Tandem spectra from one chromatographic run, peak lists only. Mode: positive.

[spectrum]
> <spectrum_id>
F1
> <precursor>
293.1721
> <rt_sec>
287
#m/z,INTENSITY
94.081,12
111.077,17
121.071,20
123.041,44
125.091,12
135.117,14
139.028,12
153.090,13
164.068,11
183.105,16
197.080,15
199.114,13
199.131,13
209.178,12
210.138,13
235.122,18
245.041,12
267.029,13
277.151,11
277.178,19
277.205,14
293.170,100

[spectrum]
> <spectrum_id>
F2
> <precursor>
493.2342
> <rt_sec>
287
#m/z,INTENSITY
99.043,45
143.113,53
149.099,47
167.091,48
179.073,57
185.045,58
213.132,68
233.075,45
249.148,59
279.159,60
286.052,48
299.117,54
315.226,44
319.193,49
337.099,56
348.243,66
458.302,44
473.079,47
490.306,74
490.336,81
491.251,62
491.282,100

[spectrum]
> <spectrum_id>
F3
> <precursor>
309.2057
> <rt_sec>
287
#m/z,INTENSITY
137.061,26
145.101,28
159.092,27
161.138,30
175.116,43
185.096,27
191.070,26
192.110,25
194.092,33
202.153,25
207.174,30
233.142,33
235.091,45
249.182,29
275.111,31
275.196,43
289.147,25
291.155,27
291.193,98
293.227,33
307.149,30
307.190,100

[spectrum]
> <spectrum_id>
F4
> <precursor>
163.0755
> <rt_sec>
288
#m/z,INTENSITY
105.026,23
105.033,21
106.035,3
106.882,2
107.063,6
121.103,5
163.072,100

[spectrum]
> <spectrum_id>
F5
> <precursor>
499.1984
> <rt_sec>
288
#m/z,INTENSITY
105.040,10
189.097,18
193.077,10
213.097,10
233.075,22
235.126,10
245.137,10
251.122,13
261.064,11
261.108,100
262.108,10
269.132,30
289.101,11
299.164,10
337.103,26
400.297,10
443.266,13
496.196,15
496.268,11
497.181,19
497.220,11
497.257,17

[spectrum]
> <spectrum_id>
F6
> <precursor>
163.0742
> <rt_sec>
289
#m/z,INTENSITY
105.032,24
163.076,100

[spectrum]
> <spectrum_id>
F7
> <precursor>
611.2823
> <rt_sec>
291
#m/z,INTENSITY
159.075,2
267.157,5
269.140,5
294.173,3
305.203,2
337.103,5
347.185,2
363.162,2
365.135,100
366.034,3
366.134,16
366.183,4
367.193,3
489.228,2
549.232,5
550.219,2
608.234,2
608.334,2
609.192,3
609.258,12
609.313,3
609.360,5

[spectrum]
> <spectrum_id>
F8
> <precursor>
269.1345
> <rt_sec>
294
#m/z,INTENSITY
85.019,3
95.089,5
97.103,4
115.998,3
127.076,3
133.105,3
141.084,2
153.142,3
163.082,2
185.082,2
197.079,3
211.130,3
230.220,2
233.153,2
233.180,3
234.157,2
241.080,3
251.198,10
252.202,7
253.178,2
267.156,4
269.134,100

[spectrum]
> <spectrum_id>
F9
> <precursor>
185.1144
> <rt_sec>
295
#m/z,INTENSITY
97.097,10
123.080,7
143.101,7
155.031,8
161.970,7
163.118,13
167.115,8
167.145,5
185.115,100

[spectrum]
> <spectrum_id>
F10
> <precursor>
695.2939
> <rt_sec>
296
#m/z,INTENSITY
175.105,9
207.123,7
253.153,20
300.154,7
311.147,9
337.063,9
337.106,8
349.161,9
365.125,9
381.203,13
409.236,11
447.233,9
575.255,8
635.168,9
635.249,19
635.272,20
636.269,9
659.339,9
693.315,10
693.381,9
693.423,8
695.286,100

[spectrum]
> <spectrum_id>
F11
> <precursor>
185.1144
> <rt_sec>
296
#m/z,INTENSITY
85.106,9
162.945,7
167.105,4
185.114,100

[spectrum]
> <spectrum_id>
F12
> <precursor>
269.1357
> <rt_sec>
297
#m/z,INTENSITY
102.061,11
121.061,7
123.115,6
135.122,9
177.132,22
205.195,13
219.029,4
222.192,14
233.157,17
247.086,9
251.157,11
253.202,9
267.113,7
267.133,7
267.160,9
269.134,100

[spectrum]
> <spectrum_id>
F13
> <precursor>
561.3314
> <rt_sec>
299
#m/z,INTENSITY
125.097,46
175.097,32
213.105,38
227.133,83
245.134,46
261.124,28
279.154,34
305.168,37
307.060,35
307.115,35
307.156,31
337.101,49
349.179,29
351.208,47
355.199,50
361.203,38
373.200,67
387.247,29
523.302,29
526.305,34
543.320,36
559.328,100

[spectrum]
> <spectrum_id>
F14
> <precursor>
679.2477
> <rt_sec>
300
#m/z,INTENSITY
243.091,2
335.185,2
335.221,6
336.226,2
337.066,8
337.104,50
337.195,2
338.037,2
338.106,13
339.118,2
363.155,2
363.206,3
365.046,4
365.133,100
365.193,5
365.234,2
366.139,28
367.218,2
393.255,2
677.372,5

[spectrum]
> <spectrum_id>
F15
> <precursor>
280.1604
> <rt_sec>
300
#m/z,INTENSITY
105.035,41
119.088,42
121.103,100
123.038,30
137.114,45
149.104,28
163.030,27
163.076,53
177.165,25
181.140,27
189.096,54
191.069,26
191.091,25
192.182,47
239.109,30
261.154,28
261.180,44
261.221,48
262.148,35
263.243,37
263.961,35
278.187,31

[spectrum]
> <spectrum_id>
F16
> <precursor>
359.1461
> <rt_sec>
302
#m/z,INTENSITY
95.090,10
105.038,17
123.085,13
125.136,9
147.026,11
147.047,35
148.050,13
149.062,11
150.055,12
163.077,100
179.123,9
191.089,9
198.097,10
237.110,10
243.081,9
261.110,9
279.210,11
291.212,10
295.207,9
341.205,12
343.220,10
357.204,12

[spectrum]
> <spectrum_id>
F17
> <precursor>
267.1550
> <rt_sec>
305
#m/z,INTENSITY
105.026,7
119.134,9
127.070,7
139.099,7
140.076,6
141.129,7
155.111,8
159.108,7
165.132,7
169.091,6
191.139,6
193.125,6
194.104,10
209.113,7
213.120,7
222.179,8
233.151,4
243.062,7
249.143,19
251.204,4
261.096,7
267.158,100

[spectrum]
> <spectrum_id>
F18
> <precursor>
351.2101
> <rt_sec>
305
#m/z,INTENSITY
149.065,8
159.125,11
167.040,10
181.113,9
187.094,10
191.104,8
195.104,20
197.047,8
207.065,10
223.082,10
233.080,9
233.163,12
291.178,15
315.216,17
331.284,9
333.230,10
335.183,13
349.120,9
349.158,18
349.194,20
349.231,13
351.210,100

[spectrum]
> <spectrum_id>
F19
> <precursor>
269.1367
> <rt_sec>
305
#m/z,INTENSITY
99.081,10
119.086,9
121.104,12
134.949,13
135.118,15
155.184,15
167.105,14
175.112,13
175.145,10
215.180,10
217.192,10
221.176,12
235.167,11
249.144,9
251.144,10
251.173,23
265.146,14
267.062,12
267.129,15
267.165,27
267.199,11
269.139,100

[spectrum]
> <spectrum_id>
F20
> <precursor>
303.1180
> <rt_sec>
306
#m/z,INTENSITY
112.843,3
131.087,6
133.097,2
141.092,3
191.013,5
195.050,6
201.111,4
204.191,4
211.058,5
215.080,4
215.119,6
223.091,5
239.154,3
249.034,5
262.114,4
265.137,4
267.228,6
269.170,7
297.045,5
301.190,4
303.117,100

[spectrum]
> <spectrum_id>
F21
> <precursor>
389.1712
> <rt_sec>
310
#m/z,INTENSITY
105.024,21
123.007,49
136.924,18
149.064,27
211.096,19
243.150,18
259.040,18
279.117,18
305.110,24
313.162,20
341.130,67
342.133,37
352.259,20
356.221,22
357.211,18
359.137,58
369.307,19
371.223,19
379.160,19
384.168,22
387.184,22
389.167,100

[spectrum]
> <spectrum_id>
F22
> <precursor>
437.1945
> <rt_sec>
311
#m/z,INTENSITY
119.081,3
121.107,4
159.093,4
191.096,5
197.115,4
207.171,3
225.051,4
231.089,4
233.047,5
249.150,4
252.058,5
255.227,4
263.045,3
266.137,4
303.122,3
329.213,4
375.110,4
403.303,4
434.229,7
435.143,7
435.258,10
437.193,100

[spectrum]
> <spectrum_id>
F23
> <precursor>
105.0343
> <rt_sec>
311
#m/z,INTENSITY
104.075,11
105.034,100

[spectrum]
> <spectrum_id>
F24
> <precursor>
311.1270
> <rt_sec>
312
#m/z,INTENSITY
93.068,11
100.044,11
125.097,12
127.072,12
131.064,15
137.080,10
144.912,13
165.128,18
194.126,15
229.102,10
237.111,12
245.198,12
277.213,19
277.246,10
291.182,24
292.172,17
293.205,24
294.217,22
295.184,14
295.225,48
309.209,33
311.127,100

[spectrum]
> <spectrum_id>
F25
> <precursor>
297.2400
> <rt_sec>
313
#m/z,INTENSITY
93.070,19
95.084,17
107.084,16
121.108,23
127.115,19
135.106,15
149.132,20
163.106,20
167.104,15
179.066,16
179.144,21
183.096,15
189.129,17
234.222,20
235.204,14
277.219,60
278.230,16
279.226,100
280.201,16
280.233,15
295.217,30
297.239,70

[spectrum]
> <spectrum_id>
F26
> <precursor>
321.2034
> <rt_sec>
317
#m/z,INTENSITY
101.064,6
137.000,5
146.061,8
181.053,10
191.144,6
206.167,6
209.034,6
233.023,5
251.082,5
257.082,7
265.105,6
278.807,5
279.130,7
279.161,8
281.174,5
285.068,7
304.233,7
305.157,5
313.086,6
319.165,8
319.187,16
321.201,100

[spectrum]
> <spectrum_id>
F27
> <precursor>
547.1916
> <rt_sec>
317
#m/z,INTENSITY
152.108,3
185.120,3
223.113,3
225.166,3
227.122,5
231.010,3
233.076,20
254.164,4
261.109,5
264.133,3
267.162,3
335.218,10
336.195,4
337.103,100
337.219,5
337.238,7
338.105,18
338.247,8
457.254,3
544.352,3
545.276,3
545.354,20

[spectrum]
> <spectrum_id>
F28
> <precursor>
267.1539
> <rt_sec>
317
#m/z,INTENSITY
124.060,42
151.118,37
167.112,36
179.143,100
181.084,29
187.104,22
193.160,43
244.998,17
249.120,20
249.167,25
251.191,30
265.139,54

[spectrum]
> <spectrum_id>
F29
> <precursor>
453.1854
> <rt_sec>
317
#m/z,INTENSITY
101.045,8
149.056,7
169.083,9
173.113,7
179.144,7
193.120,8
211.110,10
233.079,18
236.109,7
241.178,9
243.198,8
259.156,10
268.157,10
271.079,8
309.164,7
336.163,7
353.242,7
419.271,10
438.344,11
451.212,7
451.269,18
453.186,100

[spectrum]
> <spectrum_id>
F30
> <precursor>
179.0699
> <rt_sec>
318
#m/z,INTENSITY
105.073,100
121.028,92
121.980,29
130.974,81
161.134,53

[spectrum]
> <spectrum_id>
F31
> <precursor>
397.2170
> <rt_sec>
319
#m/z,INTENSITY
127.077,8
133.092,9
151.106,10
163.073,8
163.146,10
164.073,10
177.108,11
183.071,9
187.116,8
203.095,9
225.129,8
237.157,8
277.213,9
291.148,12
335.157,14
369.180,9
380.218,9
395.096,11
395.159,20
395.201,16
395.232,9
397.220,100

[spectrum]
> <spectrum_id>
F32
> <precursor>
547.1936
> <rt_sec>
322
#m/z,INTENSITY
99.046,2
181.114,3
233.075,15
234.105,2
253.123,3
261.077,2
261.114,5
307.150,2
321.929,2
333.698,2
335.210,8
336.226,3
337.034,3
337.102,100
337.230,3
338.107,16
339.103,3
359.220,2
407.123,2
545.150,3
545.270,3
545.345,10

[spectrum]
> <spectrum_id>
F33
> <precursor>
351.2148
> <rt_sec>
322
#m/z,INTENSITY
99.045,16
109.019,15
149.065,14
163.083,14
189.135,12
193.081,14
197.068,12
219.164,17
223.161,13
229.074,13
251.117,11
255.138,17
263.094,17
288.195,12
329.994,17
331.247,12
333.207,29
335.229,12
336.267,13
349.180,38
349.207,41
351.211,100

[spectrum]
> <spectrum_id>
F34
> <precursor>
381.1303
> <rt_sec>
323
#m/z,INTENSITY
114.059,16
163.078,10
165.128,10
183.103,12
190.965,14
193.120,14
207.112,11
223.138,12
225.074,10
254.130,10
257.047,9
265.138,10
280.174,9
323.131,10
361.277,10
365.155,15
365.231,20
379.041,11
379.113,100
379.181,16
379.232,35
379.264,20

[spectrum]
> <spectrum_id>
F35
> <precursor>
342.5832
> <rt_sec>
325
#m/z,INTENSITY
105.033,70
125.092,7
127.110,7
149.058,65
150.061,12
163.072,87
164.084,9
167.107,9
200.941,7
200.985,13
212.977,8
215.098,8
220.982,10
239.005,24
265.018,12
281.014,10
283.028,100
284.022,18
285.033,15
306.042,10
325.206,12
325.229,11

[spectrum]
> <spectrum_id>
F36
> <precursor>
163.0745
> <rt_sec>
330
#m/z,INTENSITY
105.033,100
106.031,7

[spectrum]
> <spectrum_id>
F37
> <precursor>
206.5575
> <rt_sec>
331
#m/z,INTENSITY
105.033,100
121.102,29
148.084,22
149.091,22
160.987,15
189.141,21
196.999,20
197.022,23

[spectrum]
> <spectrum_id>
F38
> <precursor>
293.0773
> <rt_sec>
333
#m/z,INTENSITY
97.100,3
111.048,4
111.083,3
123.125,6
133.104,3
149.059,11
157.078,3
161.086,3
165.118,3
179.145,4
181.114,3
183.077,2
188.074,2
248.207,2
253.105,3
259.138,3
265.185,3
276.206,3
277.201,2
291.120,3
291.197,6
293.076,100

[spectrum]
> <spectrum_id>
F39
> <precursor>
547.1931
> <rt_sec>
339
#m/z,INTENSITY
137.125,2
177.113,2
187.143,2
229.135,2
233.079,20
234.071,3
277.093,2
281.252,2
319.191,3
333.122,2
336.969,6
337.035,5
337.103,100
338.109,20
339.090,4
423.136,2
433.295,2
545.174,21
545.256,5
545.333,6
545.365,8
547.196,4

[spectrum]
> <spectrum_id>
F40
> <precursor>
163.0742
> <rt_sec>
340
#m/z,INTENSITY
105.037,33
163.075,100

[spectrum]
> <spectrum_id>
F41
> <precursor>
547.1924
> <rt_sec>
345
#m/z,INTENSITY
207.078,2
233.025,3
233.080,19
234.072,4
255.233,3
257.102,2
277.212,3
335.112,3
337.102,100
338.110,18
339.114,3
345.194,2
545.177,4
545.335,7

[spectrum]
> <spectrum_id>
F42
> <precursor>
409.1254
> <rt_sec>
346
#m/z,INTENSITY
97.069,4
123.120,5
159.063,4
163.077,5
182.109,3
195.155,5
199.082,4
223.131,4
263.202,4
270.200,5
271.078,6
271.187,4
293.207,6
295.218,8
351.189,4
376.248,4
388.231,4
393.254,6
401.190,3
407.122,5
407.191,10
409.122,100

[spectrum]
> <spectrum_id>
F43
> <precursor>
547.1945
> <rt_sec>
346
#m/z,INTENSITY
170.106,2
233.001,2
233.075,17
234.080,3
234.090,4
337.103,100
338.104,26
339.101,2
545.305,4
545.349,4

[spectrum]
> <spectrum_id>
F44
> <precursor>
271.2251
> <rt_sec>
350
#m/z,INTENSITY
84.089,9
98.106,9
109.100,13
111.114,19
127.045,12
135.121,11
166.169,8
169.115,9
171.120,12
175.154,8
189.111,9
189.159,9
207.180,7
211.080,8
217.200,16
224.213,14
225.215,7
235.198,29
252.173,17
252.197,9
254.219,11
271.223,100

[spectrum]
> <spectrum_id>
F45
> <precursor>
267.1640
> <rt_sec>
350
#m/z,INTENSITY
98.966,18
98.983,100
123.036,18
155.017,31
185.122,23
185.140,10
187.045,19
197.059,18
211.076,28
211.112,25
223.203,36
224.259,6
231.220,19
249.159,32
249.189,21
265.104,12
265.177,19
265.264,17

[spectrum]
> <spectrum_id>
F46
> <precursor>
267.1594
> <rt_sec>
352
#m/z,INTENSITY
98.968,61
105.033,66
109.101,89
133.093,70
135.111,57
151.141,86
155.051,63
183.142,70
191.115,56
193.127,80
201.008,78
203.117,61
213.116,60
224.888,100
232.211,79
235.138,63
247.030,59
249.195,60
249.227,63
250.198,85
254.090,53
265.145,53

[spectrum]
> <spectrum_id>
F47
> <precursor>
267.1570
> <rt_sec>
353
#m/z,INTENSITY
95.087,21
109.098,18
126.125,15
129.075,12
151.119,13
155.112,14
165.131,14
169.102,16
182.872,17
206.098,17
207.194,11
209.109,11
212.123,10
213.036,25
249.191,17
249.210,11
249.240,12
250.183,11
251.209,13
261.215,15
265.139,10
267.154,100

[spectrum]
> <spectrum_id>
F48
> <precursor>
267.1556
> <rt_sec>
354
#m/z,INTENSITY
109.094,15
141.091,10
155.045,11
165.077,12
169.110,9
181.130,10
190.168,11
211.069,8
213.059,10
215.105,10
231.205,7
240.109,13
249.101,9
249.131,22
249.230,10
250.169,10
267.158,100

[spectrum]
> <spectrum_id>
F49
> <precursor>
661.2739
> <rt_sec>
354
#m/z,INTENSITY
99.049,5
105.071,5
115.032,5
172.085,5
177.117,4
205.150,4
247.152,5
291.096,9
317.207,4
319.220,5
333.161,6
337.109,42
345.172,8
346.196,4
347.160,31
348.139,4
365.132,100
366.130,26
367.104,7
381.231,5
437.226,4
659.319,5

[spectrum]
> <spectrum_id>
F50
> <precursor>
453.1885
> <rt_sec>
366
#m/z,INTENSITY
87.034,3
91.051,3
111.053,5
112.052,3
113.055,4
127.097,4
147.105,3
149.051,3
163.077,3
164.072,3
277.219,3
285.098,5
293.204,6
313.225,3
331.117,5
331.154,12
332.154,4
333.164,3
343.155,4
433.259,3
435.310,4
453.190,100

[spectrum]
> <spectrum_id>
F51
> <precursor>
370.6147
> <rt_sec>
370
#m/z,INTENSITY
105.032,64
118.154,5
163.021,4
163.074,100
164.081,17
165.090,4
190.137,4
206.981,4
221.183,4
245.205,5
251.192,5
252.996,4
253.018,5
271.018,8
309.096,4
311.027,9
317.010,5
317.257,7
353.259,4
368.136,6
368.160,10
369.090,6

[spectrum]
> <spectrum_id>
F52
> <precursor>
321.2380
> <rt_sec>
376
#m/z,INTENSITY
99.077,5
123.118,5
133.073,7
145.083,7
151.092,8
152.090,7
164.074,7
185.093,6
192.068,6
193.084,4
245.239,3
246.218,4
264.236,5
274.202,5
282.247,7
301.278,5
303.224,4
304.188,5
317.883,4
319.230,11
319.720,5
321.235,100

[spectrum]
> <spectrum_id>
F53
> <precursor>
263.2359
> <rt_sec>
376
#m/z,INTENSITY
83.088,11
95.086,21
107.089,14
109.105,17
119.085,16
121.110,12
133.100,8
163.137,12
165.165,11
245.227,17
263.232,100

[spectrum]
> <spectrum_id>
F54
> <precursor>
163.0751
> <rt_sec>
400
#m/z,INTENSITY
105.035,59
163.077,100

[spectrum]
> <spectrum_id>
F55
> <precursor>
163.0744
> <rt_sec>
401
#m/z,INTENSITY
105.023,71
105.033,100
106.015,49
106.037,27

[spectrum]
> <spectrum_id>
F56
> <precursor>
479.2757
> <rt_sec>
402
#m/z,INTENSITY
133.089,4
136.999,22
155.012,2
173.000,6
191.009,13
193.062,19
200.996,9
219.005,100
220.005,7
237.016,10
249.124,6
275.064,11
283.174,2
293.078,13
349.139,26
350.153,3
405.201,24
406.214,5
423.215,15
465.383,9
477.322,7
479.274,64

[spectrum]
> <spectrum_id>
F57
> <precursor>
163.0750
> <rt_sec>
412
#m/z,INTENSITY
105.037,56
148.043,9
163.073,100

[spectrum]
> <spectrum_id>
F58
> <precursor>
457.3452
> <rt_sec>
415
#m/z,INTENSITY
95.092,2
124.121,2
167.173,2
177.169,2
187.105,1
193.091,2
207.167,5
221.133,2
228.063,2
229.152,2
231.127,2
231.165,2
233.059,2
237.145,2
245.196,2
257.191,3
301.169,1
380.372,2
419.324,2
455.290,2
455.341,12
457.350,100

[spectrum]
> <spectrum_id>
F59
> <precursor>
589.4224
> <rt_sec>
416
#m/z,INTENSITY
119.055,2
131.073,2
134.091,2
163.130,1
163.152,1
175.102,1
189.100,2
233.061,1
247.210,2
259.214,2
261.124,1
291.232,1
311.225,2
337.112,2
352.136,1
389.264,2
531.341,2
532.399,3
587.311,2
587.366,2
587.391,3
589.428,100

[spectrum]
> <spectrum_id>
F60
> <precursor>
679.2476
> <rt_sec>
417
#m/z,INTENSITY
337.032,2
337.101,58
338.107,10
355.285,2
365.133,100
366.139,27
367.134,4
677.341,3
677.383,4
677.479,32

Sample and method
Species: Homo sapiens
MS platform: maXis
Run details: extract: 80% methanol; material: skin swab; method: reverse phase C18, positive ESI, maXis II; treatment: decomposition of donor body outdoors; clinical group: deceased
Study: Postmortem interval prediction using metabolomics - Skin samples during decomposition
